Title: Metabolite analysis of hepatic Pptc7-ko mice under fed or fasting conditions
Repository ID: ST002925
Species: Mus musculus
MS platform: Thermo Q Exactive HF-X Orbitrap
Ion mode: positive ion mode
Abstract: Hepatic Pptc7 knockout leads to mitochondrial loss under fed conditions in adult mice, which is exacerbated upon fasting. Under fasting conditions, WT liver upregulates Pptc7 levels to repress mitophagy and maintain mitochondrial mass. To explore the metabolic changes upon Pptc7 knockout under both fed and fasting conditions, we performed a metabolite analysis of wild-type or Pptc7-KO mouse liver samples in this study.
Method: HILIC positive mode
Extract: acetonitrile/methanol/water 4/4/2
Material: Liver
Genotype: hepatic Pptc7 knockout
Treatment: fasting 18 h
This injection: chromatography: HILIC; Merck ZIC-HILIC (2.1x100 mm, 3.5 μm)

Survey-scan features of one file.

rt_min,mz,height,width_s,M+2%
5.81,709.5146,6.4e5,147,-
5.82,228.0977,8.9e5,27,-
5.82,97.0765,6.4e5,148,-
5.82,890.5434,4.9e5,22,26
5.82,250.0796,3.7e5,23,-
5.82,865.5277,2.8e5,52,-
5.94,130.1591,1.4e6,15,-
5.96,192.1594,1.8e6,29,-
5.96,708.5113,1.2e6,120,-
5.96,694.4955,1.2e6,105,13
5.96,81.0453,8.2e5,3,-
5.96,98.0717,5.1e5,3,-
5.96,142.1226,4.2e5,276,-
5.96,799.5103,3.9e5,142,-
5.96,446.3991,3.6e5,19,-
6.01,290.2518,9.4e5,16,-
6.01,200.1644,8.5e5,17,-
6.07,170.0481,6.4e5,16,-
6.07,152.1069,4.1e5,21,-
6.08,104.1074,1.6e6,16,-
6.08,123.9409,1.5e6,54,-
6.08,148.0604,7.4e5,195,-
6.10,374.3626,6.0e5,21,-
6.16,104.0710,2.8e5,33,-
6.18,130.1591,1.3e6,19,-
6.19,74.0971,8.2e5,228,-
6.20,438.3786,3.2e5,148,-
6.21,194.0845,4.2e5,48,-
6.21,499.2914,3.5e5,51,-
6.22,71.0610,7.8e5,167,-
6.22,776.5563,2.8e5,26,-
6.26,139.9146,1.6e6,195,-
6.27,415.2110,2.7e6,171,-
6.27,174.1852,1.4e6,16,-
6.27,432.2378,1.1e6,167,-
6.27,270.2425,3.8e5,158,-
6.27,360.3470,3.4e5,17,-
6.27,614.4835,2.9e5,64,-
6.28,533.3254,1.7e6,55,6
6.28,681.4832,1.4e6,144,-
6.28,79.9903,1.3e6,15,-
6.28,462.2668,1.3e6,66,-
6.28,498.2882,1.1e6,64,-
6.28,748.5270,9.1e5,23,-
6.28,460.2689,4.4e5,146,-
6.28,446.2534,3.3e5,146,-
6.28,752.5588,3.0e5,23,-
6.31,666.4628,5.3e5,120,-
6.31,119.0857,3.8e5,166,-
6.32,177.1385,7.1e5,63,-
6.34,138.1025,5.7e5,63,-
6.37,346.3312,1.3e6,20,-
6.40,750.5417,3.7e5,28,-
6.42,194.1539,1.4e6,16,-
6.43,307.1472,3.5e5,16,-
6.44,448.4146,3.4e5,15,-
6.44,512.5036,2.5e5,142,-
6.45,171.1491,2.8e6,21,-
6.46,79.9903,1.2e6,8,-
6.47,102.0917,7.8e5,117,-
6.48,812.5186,1.8e6,22,-
6.48,332.3157,1.5e6,12,-
6.49,724.5278,1.2e6,20,-
6.49,432.3833,4.8e5,20,-
6.51,144.0767,2.6e5,22,-
6.51,247.0937,2.3e5,76,-
6.51,104.1074,1.4e6,8,-
6.55,188.1644,3.0e5,20,-
6.56,130.1591,1.5e6,20,-
6.56,139.9146,1.4e6,36,-
6.56,79.9903,1.1e6,2,-
6.56,649.5189,5.0e5,9,-
6.56,556.4416,2.3e5,86,-
6.58,788.5194,3.0e6,14,-
6.58,680.4797,2.9e6,144,-
6.58,124.0870,2.4e6,27,-
6.58,814.5345,1.7e6,15,19
6.58,284.0987,6.0e5,37,-
6.58,651.5341,4.3e5,10,-
6.58,810.5044,3.9e5,19,-
6.58,261.1630,3.3e5,10,-
6.58,830.5080,2.9e5,6,-
6.59,433.2412,2.8e5,147,-
6.61,665.4600,3.0e6,172,-
6.61,682.4858,3.6e5,119,-
6.61,828.4939,3.2e5,13,-
6.61,804.4879,3.1e5,14,-
6.62,219.1419,6.2e5,12,-
6.63,162.1487,3.9e5,22,-
6.64,79.9903,1.3e6,8,-
6.64,172.0790,2.8e5,11,-
6.65,86.0970,2.1e6,151,-
6.65,167.1291,2.8e5,64,-
6.65,166.0975,2.4e5,7,-
6.66,623.5028,2.0e6,12,-
6.66,607.3907,4.8e5,127,-
6.66,625.5178,4.7e5,14,-
6.69,802.4771,1.3e6,9,-
6.69,624.5060,1.0e6,10,-
6.69,808.4858,6.8e5,14,-
6.72,79.9903,1.1e6,21,-
6.72,100.0510,3.3e5,19,-
6.73,362.3261,9.8e5,14,-
6.73,600.5068,6.0e5,10,-
6.73,784.4919,4.9e5,17,-
6.73,750.5095,3.3e5,9,-
6.76,763.5082,2.0e6,17,-
6.76,599.5030,1.2e6,11,-
6.76,112.0872,1.1e6,21,-
6.76,778.4766,5.0e5,8,-
6.76,254.1174,3.4e5,15,-
6.77,330.3363,5.7e5,50,-
6.77,434.3991,4.3e5,11,-
6.77,360.3620,3.4e5,26,-
6.77,785.4950,3.0e5,26,-
6.78,111.0920,9.4e5,32,-
6.78,192.1594,3.3e5,21,-
6.79,123.0554,1.7e6,10,-
6.79,120.9664,9.1e5,139,-
6.79,258.1084,3.6e5,13,-
6.79,216.2321,2.5e5,24,-
6.80,303.3085,2.9e5,41,-
6.81,737.4939,2.9e5,13,-
6.82,332.3308,2.5e6,27,-
6.82,107.9671,1.6e6,7,-
6.82,126.0663,3.6e5,14,-
6.82,473.2645,3.2e5,48,-
6.83,721.5065,1.9e6,81,15
6.83,701.4092,1.3e6,181,19
6.83,601.5187,7.9e5,8,-
6.83,836.5476,6.9e5,29,-
6.83,270.3153,3.8e5,30,-
6.83,192.9443,2.9e5,16,-
6.83,727.4649,2.4e5,18,-
6.84,604.5374,3.2e5,9,-
6.85,205.9437,3.3e5,83,-
6.86,265.1003,4.0e5,9,-
6.86,750.5210,2.3e5,12,-
6.87,603.5340,6.5e5,9,-
6.87,892.6939,5.4e5,34,-
6.87,728.5225,3.0e5,10,-
6.88,200.9965,2.9e5,24,-
6.88,220.1331,2.6e5,11,-
6.89,104.1074,1.7e6,23,-
6.89,123.0554,1.5e6,9,-
6.89,139.1310,6.3e5,39,-
6.89,754.4781,6.0e5,6,-
6.89,752.5215,2.6e5,12,-
6.90,575.5031,1.8e6,7,-
6.90,165.0508,8.7e5,27,-
6.90,760.4908,7.7e5,13,-
6.90,736.4892,7.2e5,11,-
6.90,316.3207,4.8e5,52,-
6.90,334.2948,3.5e5,9,-
6.90,144.1382,2.6e5,13,-
6.91,146.0188,2.5e6,40,-
6.91,130.1591,1.7e6,20,-
6.91,272.2945,5.4e5,33,-
6.91,268.9982,5.0e5,18,-
6.91,222.0548,4.1e5,27,-
6.91,218.9431,3.2e5,34,-
6.91,189.9698,2.7e5,21,-
6.92,480.2775,1.4e6,11,-
6.92,538.2806,1.2e6,8,-
6.92,865.5277,1.1e6,16,26
6.92,212.0950,1.0e6,176,-
6.92,303.1992,6.8e5,14,-
6.92,889.5270,6.6e5,13,-
6.92,124.1122,6.6e5,21,-
6.92,202.9691,6.4e5,29,-
6.92,454.2923,6.2e5,18,-
6.92,893.6971,4.4e5,22,-
6.92,399.3576,4.2e5,5,-
6.92,412.3419,4.1e5,5,-
6.92,891.5420,3.1e5,9,-
6.92,170.0923,2.5e5,20,-
6.92,390.3575,2.4e5,16,-
6.93,244.2633,1.8e6,32,-
6.93,107.9671,1.5e6,8,-
6.93,186.9952,1.3e6,27,-
6.93,286.3102,8.0e5,35,-
6.93,214.2528,3.0e5,16,-
6.93,410.3262,2.8e5,5,-
6.93,166.0974,2.4e5,16,-
6.94,104.1073,2.1e6,6,-
6.94,313.2845,1.6e6,23,-
6.94,231.1702,5.3e5,27,-
6.94,560.2623,4.5e5,10,-
6.94,284.9721,3.8e5,18,-
6.94,158.1539,3.4e5,49,-
6.94,238.1436,3.3e5,8,-
6.94,242.2840,2.6e5,31,-
6.95,913.5292,7.6e5,14,27
6.95,286.2203,5.6e5,10,-
6.95,384.3102,3.0e5,6,-
6.95,690.5064,2.8e5,8,-
6.95,794.0594,2.3e5,6,-
6.96,371.3264,8.8e5,7,-
6.96,238.1047,6.1e5,16,-
6.96,462.3938,3.9e5,10,-
